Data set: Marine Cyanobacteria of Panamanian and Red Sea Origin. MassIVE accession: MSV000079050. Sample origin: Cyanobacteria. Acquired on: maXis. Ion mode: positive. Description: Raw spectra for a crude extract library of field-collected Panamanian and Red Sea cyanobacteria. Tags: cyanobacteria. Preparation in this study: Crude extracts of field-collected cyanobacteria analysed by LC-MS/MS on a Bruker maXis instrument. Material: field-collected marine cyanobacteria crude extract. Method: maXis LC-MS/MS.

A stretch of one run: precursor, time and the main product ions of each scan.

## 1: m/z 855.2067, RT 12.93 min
128.1093 (12), 146.1170 (27), 281.0492 (14), 355.0704 (16), 357.0665 (20), 361.0168 (11), 371.1027 (23), 372.1029 (13), 503.2454 (35), 504.2505 (11), 565.2310 (12), 851.6064 (14), 853.6490 (20), 855.2087 (100)

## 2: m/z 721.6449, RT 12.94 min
236.1507 (47), 308.1461 (39), 380.3163 (39), 439.3874 (21), 456.3597 (21), 458.3862 (39), 470.3854 (42), 472.3681 (42), 474.3773 (55), 488.3951 (89), 489.3955 (33), 502.4042 (21), 719.5609 (20), 721.6418 (100)

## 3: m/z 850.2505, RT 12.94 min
223.0652 (19), 299.0617 (21), 355.0728 (100), 356.0699 (20), 357.0685 (22), 359.0284 (23), 371.1007 (52), 429.0871 (17), 431.0879 (17), 445.1209 (25), 816.2182 (16), 847.5590 (40), 848.5771 (19), 850.2458 (31)

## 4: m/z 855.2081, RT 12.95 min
146.1194 (15), 355.0692 (30), 356.0716 (24), 357.0652 (21), 360.0219 (21), 372.1045 (28), 445.1210 (17), 446.1260 (16), 503.2483 (40), 504.2434 (18), 852.2448 (15), 852.5992 (16), 853.6525 (30), 855.2103 (100)

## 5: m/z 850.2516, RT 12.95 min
223.0642 (32), 281.0515 (29), 285.0088 (26), 299.0635 (47), 355.0699 (100), 356.0689 (60), 357.0648 (38), 371.1031 (94), 372.1052 (27), 373.0996 (31), 445.1192 (55), 447.1219 (26), 847.5593 (29), 848.5629 (27)

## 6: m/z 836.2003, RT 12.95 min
149.0456 (25), 259.0963 (28), 295.1156 (58), 299.0628 (39), 355.0718 (28), 357.0733 (26), 418.9933 (30), 579.1066 (30), 832.5963 (100), 833.5427 (41), 833.6113 (86), 834.5491 (44), 834.6187 (35), 836.2022 (44)

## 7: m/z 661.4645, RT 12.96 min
207.0641 (5), 225.0769 (10), 244.1346 (5), 262.2522 (6), 265.0617 (6), 377.1891 (12), 437.2141 (7), 438.2138 (6), 489.3178 (6), 549.3410 (25), 550.3417 (15), 601.4503 (6), 659.4870 (9), 661.4662 (100)

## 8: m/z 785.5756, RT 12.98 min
146.1148 (5), 236.1484 (4), 255.2369 (7), 310.3229 (3), 370.0758 (4), 388.0760 (5), 443.3473 (4), 484.4016 (4), 502.4097 (9), 781.6349 (9), 782.6533 (6), 783.1502 (3), 783.6436 (6), 785.5754 (100)

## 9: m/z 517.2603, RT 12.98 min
193.1024 (8), 225.0388 (6), 238.1350 (8), 415.0351 (6), 462.2805 (8), 473.1979 (7), 488.2256 (25), 489.2223 (10), 490.2345 (7), 502.3840 (6), 515.3561 (17), 515.4125 (6), 515.4937 (6), 517.2604 (100)

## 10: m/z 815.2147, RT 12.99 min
149.0456 (9), 221.0825 (20), 222.0863 (11), 225.0424 (17), 239.0943 (20), 266.9964 (12), 281.0518 (13), 299.0623 (31), 344.9768 (10), 355.0698 (100), 356.0703 (25), 357.0681 (16), 359.0260 (17), 503.1062 (15)

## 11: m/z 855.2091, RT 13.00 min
223.0647 (8), 285.0107 (7), 299.0636 (13), 355.0710 (23), 356.0724 (16), 357.0694 (20), 359.0273 (8), 360.0292 (7), 361.0282 (8), 371.1010 (13), 372.1022 (9), 373.0980 (10), 446.1205 (7), 855.2087 (100)

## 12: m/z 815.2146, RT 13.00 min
149.0444 (18), 221.0835 (20), 239.0956 (22), 281.0514 (22), 285.0098 (19), 299.0616 (46), 300.0623 (18), 355.0701 (100), 356.0702 (35), 357.0690 (20), 359.0302 (19), 415.0365 (13), 429.0888 (21), 503.1061 (13)

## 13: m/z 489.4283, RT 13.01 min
264.2669 (6), 340.3799 (4), 487.3606 (12), 489.4293 (100)

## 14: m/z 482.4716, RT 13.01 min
123.0834 (6), 300.2634 (4), 328.2961 (5), 385.3519 (4), 390.3348 (5), 479.2076 (6), 479.3418 (4), 480.2165 (8), 480.4606 (11), 482.4704 (100)

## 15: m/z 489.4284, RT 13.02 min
306.1950 (3), 381.2692 (2), 392.3812 (3), 486.4936 (2), 487.3222 (5), 487.3618 (2), 487.4315 (4), 489.4267 (100)

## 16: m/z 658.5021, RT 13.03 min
161.0601 (18), 179.0706 (18), 189.0544 (13), 207.0653 (33), 225.0761 (100), 377.1942 (21), 437.2169 (12), 489.3181 (35), 546.3702 (18), 549.3390 (23), 601.4431 (41), 602.4484 (15), 656.4827 (16), 658.5016 (47)

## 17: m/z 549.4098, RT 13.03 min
157.1001 (100), 169.1021 (59), 173.1314 (62), 191.1465 (53), 197.1310 (52), 199.1510 (51), 205.1558 (62), 254.2433 (79), 296.2167 (49), 298.3480 (58), 336.2430 (88), 460.3688 (88), 472.3664 (59), 549.4043 (52)

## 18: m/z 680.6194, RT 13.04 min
156.0853 (5), 161.0564 (7), 236.1505 (14), 444.3705 (11), 446.3440 (8), 474.3778 (7), 660.6674 (7), 661.6655 (7), 677.4630 (18), 677.5712 (6), 678.4460 (18), 678.4909 (6), 678.5795 (9), 680.6158 (100)

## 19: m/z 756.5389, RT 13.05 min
149.0458 (13), 281.0502 (16), 299.0613 (24), 320.1487 (23), 341.0168 (11), 355.0674 (11), 359.0279 (15), 501.3959 (11), 503.1008 (13), 504.1076 (12), 752.6357 (19), 753.6401 (32), 754.6241 (18), 756.5361 (100)

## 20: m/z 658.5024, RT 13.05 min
161.0599 (20), 179.0695 (16), 207.0647 (36), 225.0759 (100), 377.1922 (17), 434.2503 (11), 489.3187 (47), 490.3216 (13), 546.3740 (19), 549.3364 (26), 550.3412 (11), 601.4404 (32), 602.4464 (14), 658.4994 (63)

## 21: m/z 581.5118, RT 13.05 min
109.0994 (6), 143.0831 (7), 151.1138 (6), 198.1434 (6), 207.0602 (5), 237.1551 (6), 283.2751 (6), 324.2515 (10), 490.3897 (6), 566.5433 (8), 578.4765 (7), 578.6596 (10), 579.5746 (7), 581.5104 (100)

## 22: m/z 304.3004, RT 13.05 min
212.2348 (7), 304.2988 (100)

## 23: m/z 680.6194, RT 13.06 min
144.1014 (9), 236.1498 (10), 446.3454 (16), 454.3362 (8), 458.4009 (13), 472.3506 (8), 474.4096 (14), 676.5084 (7), 677.4566 (12), 677.5082 (13), 677.5707 (9), 678.4993 (11), 678.6215 (6), 680.6179 (100)

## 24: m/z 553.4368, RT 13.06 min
145.1014 (11), 165.1271 (10), 170.1099 (11), 197.1315 (10), 237.2242 (11), 298.3430 (11), 460.3680 (21), 472.3701 (22), 522.5227 (10), 538.5238 (11), 550.6271 (100), 551.3547 (9), 551.6304 (58), 553.4340 (28)

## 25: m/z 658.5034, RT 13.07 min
161.0587 (9), 207.0638 (30), 225.0768 (60), 355.2103 (8), 377.1951 (14), 434.2494 (14), 489.3145 (24), 546.3760 (21), 549.3425 (13), 601.4397 (27), 602.4442 (9), 655.5146 (14), 656.6158 (13), 658.5027 (100)

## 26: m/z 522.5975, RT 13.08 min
162.1089 (5), 173.1000 (4), 195.1244 (4), 225.1682 (5), 240.2320 (3), 298.3430 (7), 299.3495 (5), 402.2500 (5), 431.3387 (3), 501.4738 (5), 520.2645 (4), 520.3939 (4), 520.4952 (7), 522.5969 (100)

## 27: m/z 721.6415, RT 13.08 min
236.1513 (31), 381.3210 (28), 439.3857 (16), 458.3841 (37), 459.3912 (17), 471.4001 (17), 472.3676 (25), 474.3947 (16), 474.4095 (24), 486.4178 (18), 488.3976 (44), 489.3994 (21), 719.4913 (20), 721.6461 (100)

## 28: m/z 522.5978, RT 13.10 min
88.0021 (4), 187.0327 (4), 213.1508 (3), 244.1785 (4), 268.2632 (4), 270.3121 (5), 298.3442 (4), 299.3458 (5), 415.3168 (3), 499.5295 (4), 519.4354 (4), 520.4177 (3), 520.4911 (4), 522.5993 (100)

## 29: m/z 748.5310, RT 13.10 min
236.1504 (71), 320.1453 (46), 406.3350 (24), 407.3349 (31), 408.3494 (23), 472.3559 (32), 474.3808 (35), 482.3874 (28), 488.3978 (55), 500.3940 (62), 514.4085 (53), 562.4135 (29), 746.5240 (27), 748.5328 (100)

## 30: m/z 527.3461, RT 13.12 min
156.1155 (3), 219.1383 (3), 225.1645 (3), 343.1214 (3), 415.2190 (8), 416.2224 (4), 456.2621 (7), 523.6179 (3), 524.3913 (3), 524.6038 (5), 525.2889 (7), 525.4471 (26), 525.6005 (3), 527.3461 (100)

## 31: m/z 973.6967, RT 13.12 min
277.2174 (23), 317.2064 (16), 319.2264 (15), 433.2914 (20), 447.3101 (38), 549.3753 (44), 550.3780 (16), 608.2550 (23), 609.2665 (34), 857.6112 (27), 858.6154 (25), 859.6193 (32), 860.6249 (18), 973.6959 (100)

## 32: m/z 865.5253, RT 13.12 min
146.1183 (18), 533.2544 (49), 534.2504 (24), 587.2264 (26), 588.2341 (14), 592.2686 (71), 593.2739 (100), 594.2846 (44), 678.4808 (19), 861.5873 (14), 862.5895 (26), 862.6663 (14), 863.5924 (18), 865.5247 (99)

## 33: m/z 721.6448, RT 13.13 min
162.1111 (26), 236.1497 (67), 380.3137 (53), 381.3127 (21), 458.3866 (50), 460.3962 (29), 472.3652 (58), 474.3814 (24), 474.4167 (25), 486.3846 (34), 488.3965 (83), 502.4018 (20), 719.4882 (45), 721.6414 (100)

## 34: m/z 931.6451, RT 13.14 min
305.1031 (17), 323.1098 (26), 549.2504 (14), 551.2610 (12), 608.2645 (17), 609.2726 (35), 610.2747 (16), 651.2852 (21), 653.3339 (11), 888.5721 (13), 928.6817 (25), 929.5848 (79), 929.6815 (21), 931.6494 (100)

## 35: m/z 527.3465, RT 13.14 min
159.0793 (7), 312.2645 (6), 415.2181 (9), 416.2292 (6), 427.3790 (5), 456.2545 (19), 457.2617 (7), 479.3868 (6), 524.4529 (7), 524.6046 (8), 525.2846 (15), 525.4485 (67), 525.6171 (7), 527.3467 (100)

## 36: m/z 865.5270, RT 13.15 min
533.2502 (40), 534.2640 (22), 535.2606 (11), 587.2318 (27), 588.2137 (9), 591.2532 (8), 592.2676 (46), 593.2776 (87), 594.2791 (31), 595.2823 (12), 861.5774 (10), 862.5730 (24), 863.6033 (18), 865.5294 (100)

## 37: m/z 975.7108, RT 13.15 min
317.2107 (13), 319.2289 (12), 427.3387 (9), 435.3039 (12), 549.3744 (26), 550.3777 (8), 551.3914 (17), 552.3953 (8), 698.3311 (11), 859.6229 (29), 860.6257 (15), 861.6357 (14), 973.6955 (11), 975.7084 (100)

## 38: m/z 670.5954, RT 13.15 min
167.9930 (12), 177.0883 (19), 337.2407 (10), 432.3664 (34), 446.2393 (11), 446.3464 (12), 446.3819 (12), 460.4016 (24), 629.4839 (13), 631.3875 (11), 668.5046 (22), 668.5688 (33), 668.6481 (10), 670.5982 (100)

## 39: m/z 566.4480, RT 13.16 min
157.1027 (15), 173.1310 (12), 183.1175 (13), 187.1488 (12), 209.1328 (22), 211.1477 (14), 282.2795 (50), 283.2832 (20), 309.3246 (14), 310.3107 (100), 311.3138 (24), 474.3834 (20), 475.3915 (15), 566.4459 (51)

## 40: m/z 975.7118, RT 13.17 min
317.2041 (12), 319.2296 (11), 427.3507 (11), 433.2959 (15), 549.3786 (12), 551.3884 (30), 552.3951 (14), 653.2867 (11), 859.6228 (51), 860.6346 (14), 861.6380 (22), 972.6455 (13), 973.6166 (13), 975.7063 (100)

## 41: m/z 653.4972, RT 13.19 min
100.0744 (7), 119.0893 (6), 128.1112 (5), 188.1076 (6), 237.0790 (9), 299.0654 (5), 307.2997 (5), 385.1110 (5), 399.2567 (4), 649.5440 (8), 650.5923 (5), 651.5499 (14), 651.6498 (4), 653.4932 (100)

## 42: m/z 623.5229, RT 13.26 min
109.0674 (6), 197.8857 (8), 205.0784 (8), 266.2823 (11), 343.1703 (8), 343.2268 (8), 455.3888 (8), 519.3669 (5), 603.6017 (6), 620.4199 (6), 620.4862 (7), 620.6027 (5), 621.5234 (8), 623.5223 (100)

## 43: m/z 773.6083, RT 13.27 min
122.0951 (31), 236.1522 (96), 482.3880 (23), 496.4018 (40), 500.3976 (47), 514.4160 (46), 702.5342 (21), 770.6100 (24), 771.4282 (35), 771.4904 (29), 771.5559 (24), 771.6288 (60), 771.6821 (24), 773.6113 (100)

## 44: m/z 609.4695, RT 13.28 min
163.1519 (5), 223.1459 (6), 231.0489 (6), 283.2795 (6), 312.3285 (5), 411.3135 (4), 435.4600 (6), 543.4918 (6), 565.5515 (5), 589.5341 (5), 606.5975 (6), 607.4756 (10), 607.6216 (6), 609.4706 (100)

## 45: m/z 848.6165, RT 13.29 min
122.0970 (11), 503.2482 (28), 504.2485 (38), 505.2488 (12), 522.2523 (20), 535.2808 (12), 565.2361 (36), 566.2477 (52), 567.2454 (24), 844.5484 (31), 845.5493 (42), 845.6035 (70), 846.6272 (58), 848.6140 (100)

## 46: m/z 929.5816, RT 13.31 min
323.1131 (13), 549.2500 (22), 593.3083 (19), 607.2551 (13), 608.2634 (29), 609.2695 (39), 610.2712 (15), 611.2791 (12), 651.2786 (16), 653.3273 (13), 869.6118 (17), 887.5724 (14), 926.6630 (12), 929.5831 (100)

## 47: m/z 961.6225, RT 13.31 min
146.1175 (8), 303.1188 (8), 349.1310 (13), 350.1297 (9), 406.1915 (7), 639.2807 (6), 786.5186 (6), 901.6240 (6), 902.6656 (8), 903.6613 (6), 958.6619 (45), 959.5743 (6), 959.6631 (38), 961.6283 (100)

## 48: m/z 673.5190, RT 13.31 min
177.0888 (85), 193.1195 (88), 265.1774 (41), 337.2350 (87), 338.2376 (22), 353.2673 (15), 409.2932 (47), 425.3261 (44), 426.3253 (19), 460.3926 (20), 497.3802 (100), 498.3860 (25), 670.5953 (25), 671.5819 (21)

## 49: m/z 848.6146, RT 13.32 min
504.2523 (19), 521.2552 (11), 522.2569 (12), 565.2173 (11), 565.2521 (17), 566.2389 (20), 733.4907 (15), 734.5069 (11), 844.5462 (28), 844.6851 (12), 845.5468 (28), 845.6089 (42), 846.6324 (27), 848.6102 (100)

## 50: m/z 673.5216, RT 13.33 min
177.0889 (100), 179.1056 (12), 193.1205 (74), 194.1238 (13), 265.1774 (54), 337.2356 (91), 338.2345 (18), 409.2906 (14), 425.3247 (41), 426.3250 (12), 497.3830 (76), 498.3875 (23), 527.3938 (31), 670.6025 (13)

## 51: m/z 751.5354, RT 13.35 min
236.1483 (8), 286.2489 (4), 469.2791 (12), 474.3777 (5), 488.3945 (6), 495.2910 (10), 497.3073 (17), 498.3147 (5), 500.3978 (4), 514.4090 (5), 710.3827 (4), 748.6480 (7), 749.5397 (5), 751.5322 (100)

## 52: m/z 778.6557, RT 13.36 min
236.1505 (14), 454.3885 (6), 482.3879 (8), 496.3996 (10), 500.3972 (17), 501.3994 (13), 514.4113 (26), 515.4180 (9), 516.3890 (12), 663.4135 (9), 775.5363 (26), 775.6821 (10), 776.5559 (20), 778.6542 (100)

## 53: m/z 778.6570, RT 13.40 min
236.1497 (35), 482.3895 (15), 495.2901 (51), 496.3973 (16), 498.3956 (16), 500.3948 (46), 501.3977 (14), 514.4080 (37), 516.3877 (33), 523.3235 (14), 775.5272 (26), 775.6824 (14), 776.5595 (15), 778.6532 (100)

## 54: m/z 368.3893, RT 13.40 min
100.0745 (5), 130.1249 (8), 298.3201 (5), 312.3300 (4), 356.0698 (6), 368.3875 (100)

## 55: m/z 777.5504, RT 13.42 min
236.1498 (14), 482.3857 (5), 495.2922 (27), 496.2964 (6), 496.3983 (4), 497.2900 (4), 500.3961 (12), 514.4092 (9), 515.4183 (6), 516.3932 (8), 523.3219 (13), 524.3300 (5), 775.5437 (6), 777.5505 (100)

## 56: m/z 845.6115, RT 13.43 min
207.0996 (13), 279.0835 (10), 411.1856 (8), 503.2417 (28), 522.2780 (8), 535.2800 (9), 565.2404 (34), 566.2472 (20), 567.2667 (9), 733.4879 (13), 842.6505 (12), 843.5489 (22), 843.6467 (12), 845.6149 (100)

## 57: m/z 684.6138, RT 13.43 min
72.9293 (8), 236.1465 (8), 324.2412 (7), 458.3870 (11), 460.3997 (38), 461.4048 (11), 474.4200 (32), 681.4952 (8), 681.5538 (9), 681.6216 (16), 682.5031 (10), 682.5578 (18), 682.6134 (25), 684.6124 (100)

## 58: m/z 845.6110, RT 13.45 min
279.0838 (8), 297.1021 (8), 503.2448 (11), 505.2173 (7), 565.2421 (16), 673.4645 (12), 730.5236 (8), 733.4866 (9), 778.5529 (9), 785.5905 (12), 842.6583 (21), 843.5421 (20), 843.6235 (12), 845.6103 (100)

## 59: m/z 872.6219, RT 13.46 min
305.1034 (32), 323.1142 (100), 503.2505 (25), 534.2611 (29), 552.2827 (36), 553.2796 (52), 554.2829 (29), 593.2695 (58), 596.2659 (34), 597.2687 (77), 703.4579 (30), 812.6031 (25), 870.6135 (29), 872.6199 (86)

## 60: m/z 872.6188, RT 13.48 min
277.1061 (26), 287.0967 (25), 323.1112 (67), 503.2383 (28), 552.2810 (20), 553.2818 (98), 554.2836 (48), 593.2699 (59), 596.2637 (27), 597.2674 (55), 598.2734 (34), 815.5573 (54), 870.6085 (23), 872.6178 (100)
